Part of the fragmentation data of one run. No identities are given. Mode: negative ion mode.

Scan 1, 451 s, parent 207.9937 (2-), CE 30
INTENSE [33-100%]: 336.030	207.994	168.015	127.870	79.957. MODERATE [8-33%]: 256.073	200.986	168.517	163.847	162.839	145.930	125.873	121.029	117.936	101.941. FAINT [0-8%]: 337.033	335.023	215.001	199.007	137.024	80.965	61.988.

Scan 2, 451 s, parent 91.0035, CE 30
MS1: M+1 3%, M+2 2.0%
INTENSE [33-100%]: 44.998.

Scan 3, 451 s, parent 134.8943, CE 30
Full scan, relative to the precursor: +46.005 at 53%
INTENSE [33-100%]: 134.894. FAINT [0-8%]: 117.919	91.912	90.925.

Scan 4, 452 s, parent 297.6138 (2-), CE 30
INTENSE [33-100%]: 297.616. MODERATE [8-33%]: 96.960. FAINT [0-8%]: 498.277	497.275	496.273.

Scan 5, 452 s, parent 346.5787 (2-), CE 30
INTENSE [33-100%]: 512.268	346.578	180.890	116.928. MODERATE [8-33%]: 528.259	513.274	496.270	323.576	306.600	295.608	164.895	100.933	96.960. FAINT [0-8%]: 529.263	494.260	356.801	324.584	324.077	296.111	199.850	190.926	87.101.

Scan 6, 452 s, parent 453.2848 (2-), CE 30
INTENSE [33-100%]: 407.279. MODERATE [8-33%]: 453.283	263.865	217.860. FAINT [0-8%]: 408.283	319.801	307.854	306.750	269.633	261.870	235.871	219.876	217.885	183.259	171.300	171.077	152.995	145.931.

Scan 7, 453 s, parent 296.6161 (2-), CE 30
INTENSE [33-100%]: 298.117. MODERATE [8-33%]: 498.274	298.617	96.960. FAINT [0-8%]: 497.276	496.272	207.832	98.956.

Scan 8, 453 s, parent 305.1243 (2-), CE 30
INTENSE [33-100%]: 305.124. FAINT [0-8%]: 517.000	513.286	487.255	486.253	458.652	295.610	233.874	215.865	206.929	171.874	162.933	145.930	143.935	122.975	118.944	110.207	96.960	80.965.

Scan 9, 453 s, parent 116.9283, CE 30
INTENSE [33-100%]: 116.928. FAINT [0-8%]: 99.926	73.029.

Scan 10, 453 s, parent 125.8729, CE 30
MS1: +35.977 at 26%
INTENSE [33-100%]: 125.873. FAINT [0-8%]: 47.950.

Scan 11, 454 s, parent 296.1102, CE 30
INTENSE [33-100%]: 96.960. MODERATE [8-33%]: 296.111. FAINT [0-8%]: 149.127	142.176.

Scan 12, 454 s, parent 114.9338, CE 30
INTENSE [33-100%]: 114.934. FAINT [0-8%]: 99.926	97.931.

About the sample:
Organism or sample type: Mus musculus
Mass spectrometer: Thermo Orbitrap Exploris 120
Strain: C57BL/6J
Dose: 12 mg/kg
Treatment: sodium fluoride (gavage)
Time: 8 weeks
Material: ileal contents
Extract: 80% methanol-water
Study: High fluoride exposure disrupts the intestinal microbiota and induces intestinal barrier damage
